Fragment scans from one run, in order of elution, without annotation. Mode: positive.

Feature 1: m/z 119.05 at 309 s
106.0417; 1% / 107.0495; 6% / 109.0650; 38% / 117.0699; 1% / 119.0493; 100%.

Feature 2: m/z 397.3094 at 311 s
105.0702; 11% / 107.0858; 22% / 109.1014; 44% / 119.0858; 24% / 121.1014; 21% / 123.1170; 11% / 133.1012; 63% / 135.1168; 23% / 137.1325; 9% / 145.1015; 18% / 147.1165; 31% / 149.1324; 15% / 159.1171; 12% / 161.0957; 13% / 161.1324; 20% / 163.1115; 11% / 163.1480; 13% / 171.1170; 10% / 173.0960; 22% / 175.1120; 21% / 189.1271; 10% / 191.1064; 57% / 203.1792; 48% / 217.1948; 17% / 219.1373; 8% / 245.0791; 22% / 245.2259; 50% / 267.1738; 8% / 271.1690; 27% / 285.1845; 58% / 287.2005; 17% / 299.2002; 12% / 313.2162; 21% / 361.2881; 20% / 379.2991; 50% / 397.3099; 100%.

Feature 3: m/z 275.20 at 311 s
105.0700; 26% / 107.0859; 11% / 109.1015; 8% / 117.0698; 6% / 119.0857; 22% / 121.0650; 2% / 121.1010; 7% / 123.0805; 3% / 131.0855; 12% / 133.1011; 34% / 135.0805; 3% / 135.1167; 7% / 145.1013; 15% / 147.1167; 30% / 149.0956; 9% / 157.1007; 6% / 159.0796; 3% / 159.1169; 16% / 161.1323; 8% / 163.1112; 3% / 169.1013; 3% / 171.1163; 6% / 173.0960; 3% / 173.1325; 8% / 177.1279; 2% / 183.1172; 6% / 187.1114; 3% / 197.1315; 2% / 201.1643; 2% / 219.1740; 35% / 229.1947; 2% / 239.1794; 9% / 247.2051; 2% / 257.1538; 2% / 257.1894; 17% / 275.2001; 100%.

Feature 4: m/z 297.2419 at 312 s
105.0702; 9% / 107.0858; 23% / 109.1015; 100% / 111.0806; 6% / 113.0962; 5% / 119.0857; 10% / 121.1013; 32% / 123.0806; 6% / 123.1169; 48% / 125.0962; 7% / 131.0855; 10% / 133.1011; 13% / 135.0807; 5% / 135.1169; 25% / 137.0964; 5% / 137.1324; 19% / 139.1116; 5% / 141.1271; 5% / 144.0810; 6% / 145.1011; 7% / 147.1167; 15% / 149.0962; 7% / 149.1325; 22% / 151.1480; 8% / 159.1168; 9% / 161.1322; 9% / 163.1114; 5% / 163.1479; 9% / 173.1324; 17% / 187.1481; 7% / 195.1377; 6% / 209.1534; 6% / 233.2267; 4% / 243.2104; 11% / 261.2209; 15% / 279.2316; 21%.

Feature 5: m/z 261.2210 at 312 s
105.0701; 8% / 107.0858; 16% / 109.1015; 13% / 111.0805; 2% / 117.0700; 4% / 119.0857; 9% / 121.1013; 29% / 123.1170; 6% / 131.0855; 15% / 133.1012; 14% / 135.1167; 28% / 137.0961; 3% / 145.1011; 16% / 147.1167; 17% / 149.0231; 3% / 149.1324; 21% / 151.1118; 2% / 159.1168; 16% / 161.1322; 20% / 163.1479; 31% / 165.1273; 4% / 173.1323; 20% / 175.1481; 8% / 177.1636; 13% / 179.1431; 3% / 187.1479; 15% / 189.1635; 2% / 201.1636; 9% / 203.1790; 3% / 215.1791; 5% / 217.1947; 7% / 243.2104; 100% / 261.2209; 87%.

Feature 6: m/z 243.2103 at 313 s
105.0701; 7% / 107.0857; 5% / 109.1013; 8% / 117.0701; 4% / 119.0857; 9% / 121.1014; 12% / 123.1170; 3% / 131.0856; 18% / 133.1011; 11% / 135.1168; 11% / 137.1325; 1% / 145.1011; 18% / 147.1167; 16% / 149.1322; 6% / 159.1167; 17% / 161.1323; 18% / 163.1478; 2% / 173.1324; 24% / 175.1481; 4% / 187.1479; 18% / 201.1634; 7% / 215.1791; 5% / 241.1942; 1% / 243.2104; 100%.

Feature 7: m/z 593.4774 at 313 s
105.0699; 4% / 107.0859; 7% / 109.1014; 100% / 119.0857; 6% / 121.1013; 10% / 123.1169; 61% / 131.0854; 3% / 133.1013; 7% / 135.1167; 9% / 137.0957; 4% / 137.1324; 17% / 145.1010; 3% / 147.1166; 8% / 149.0958; 3% / 149.1323; 6% / 151.1117; 3% / 151.1479; 4% / 159.1171; 5% / 161.1324; 9% / 163.1117; 3% / 163.1481; 4% / 165.1270; 5% / 173.1323; 9% / 177.1272; 3% / 179.1428; 4% / 187.1479; 7% / 191.1428; 4% / 195.1381; 4% / 209.1533; 4% / 223.1684; 5% / 237.1844; 3% / 243.2102; 6% / 261.2210; 8% / 279.2314; 36% / 447.3470; 3% / 575.3159; 4%.

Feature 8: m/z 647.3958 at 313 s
259.0623; 16% / 331.1348; 12% / 333.1506; 89% / 351.1611; 100% / 647.3867; 2%.

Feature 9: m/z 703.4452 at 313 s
243.0899; 8% / 261.1011; 3% / 317.1786; 6% / 333.1726; 26% / 335.1888; 62% / 351.1838; 100% / 353.1993; 21% / 369.1944; 36% / 391.2447; 6% / 392.2497; 2% / 393.2516; 2% / 407.2098; 4% / 703.4472; 3%.

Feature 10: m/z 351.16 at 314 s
105.0701; 11% / 107.0858; 19% / 109.0648; 5% / 109.1015; 13% / 119.0858; 9% / 121.1014; 10% / 123.1171; 6% / 125.0960; 7% / 131.0852; 4% / 133.1012; 16% / 135.0806; 4% / 135.1167; 8% / 147.1166; 11% / 149.1322; 6% / 151.1116; 46% / 153.0908; 4% / 161.1324; 13% / 163.1479; 4% / 165.1273; 9% / 171.1168; 6% / 175.1480; 5% / 179.1429; 6% / 189.1275; 3% / 231.2109; 6% / 241.1947; 4% / 249.2212; 8% / 259.0622; 15% / 259.2057; 4% / 277.2161; 27% / 281.1004; 6% / 283.1135; 4% / 329.1194; 5% / 331.1350; 31% / 333.1506; 100% / 333.2399; 4% / 351.1611; 19%.

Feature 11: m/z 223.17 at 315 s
105.0336; 4% / 105.0702; 9% / 107.0858; 47% / 109.0649; 6% / 109.1014; 100% / 117.0698; 5% / 119.0856; 14% / 121.0649; 3% / 121.1013; 58% / 123.0806; 14% / 123.1169; 18% / 125.0959; 2% / 127.0754; 4% / 131.0855; 25% / 133.1011; 6% / 135.0805; 8% / 135.1166; 12% / 145.1011; 29% / 147.1168; 5% / 149.0231; 11% / 149.0959; 20% / 149.1326; 3% / 153.0907; 5% / 159.1164; 9% / 161.1323; 14% / 163.1111; 10% / 163.1480; 41% / 167.1063; 10% / 177.1633; 8% / 181.1222; 6% / 187.1479; 82% / 205.1586; 47% / 223.1690; 62%.

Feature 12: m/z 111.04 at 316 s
111.0444; 23% / 111.0557; 4% / 111.0807; 100% / 111.0920; 17%.

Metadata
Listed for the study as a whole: Homo sapiens, Felis catus
Instrument: qExactive
Extract: 70% methanol swab extract
Method: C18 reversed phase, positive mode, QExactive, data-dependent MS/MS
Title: Fermentation Festival Samples GNPS
Tags: Fermentation
Accession: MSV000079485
